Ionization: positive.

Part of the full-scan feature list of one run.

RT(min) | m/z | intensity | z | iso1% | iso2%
10.33 | 515.326 | 6.8e1 | - | - | -
10.33 | 243.210 | 3.6e1 | - | - | -
10.33 | 573.244 | 2.4e1 | - | - | -
10.33 | 1044.518 | 2.3e1 | 2 | 78 | -
10.33 | 1043.031 | 2.1e1 | 2 | 171 | -
10.33 | 285.117 | 1.8e1 | - | - | -
10.33 | 572.242 | 1.6e1 | - | - | -
10.33 | 368.145 | 6.8e1 | 2 | 40 | -
10.33 | 706.332 | 6.4e1 | 2 | 80 | -
10.33 | 1375.729 | 5.0e1 | 1 | 65 | -
10.33 | 355.280 | 3.3e1 | - | - | -
10.33 | 731.790 | 2.6e1 | - | - | -
10.33 | 779.304 | 2.1e1 | - | - | -
10.33 | 730.782 | 1.9e1 | - | - | -
10.33 | 111.987 | 1.7e1 | - | - | -
10.33 | 1353.731 | 1.4e1 | - | - | -
10.34 | 673.299 | 3.0e1 | - | - | -
10.34 | 229.147 | 1.6e1 | - | - | -
10.35 | 615.299 | 2.4e1 | - | - | -
10.35 | 358.163 | 1.9e1 | - | - | -
10.36 | 474.255 | 2.7e1 | - | - | -
10.36 | 404.345 | 2.5e1 | - | - | -
10.36 | 182.977 | 1.6e1 | - | - | -
10.37 | 113.965 | 5.1e1 | - | - | -
10.37 | 429.200 | 1.5e1 | - | - | -
10.38 | 186.960 | 3.7e1 | - | - | -
10.38 | 390.327 | 3.6e1 | - | - | -
10.38 | 1032.513 | 1.7e1 | - | - | -
10.40 | 381.261 | 5.7e1 | - | - | -
10.40 | 111.983 | 2.6e1 | - | - | -
10.43 | 111.518 | 2.1e1 | - | - | -
10.43 | 154.988 | 1.6e1 | - | - | -
10.44 | 336.253 | 1.7e1 | - | - | -
10.44 | 143.965 | 1.6e1 | - | - | -
10.45 | 1032.537 | 2.1e1 | - | - | -
10.45 | 113.016 | 1.7e1 | - | - | -
10.46 | 240.101 | 1.7e1 | - | - | -
10.48 | 100.508 | 2.7e1 | - | - | -
10.49 | 181.124 | 2.5e1 | - | - | -
10.49 | 213.147 | 2.0e1 | - | - | -
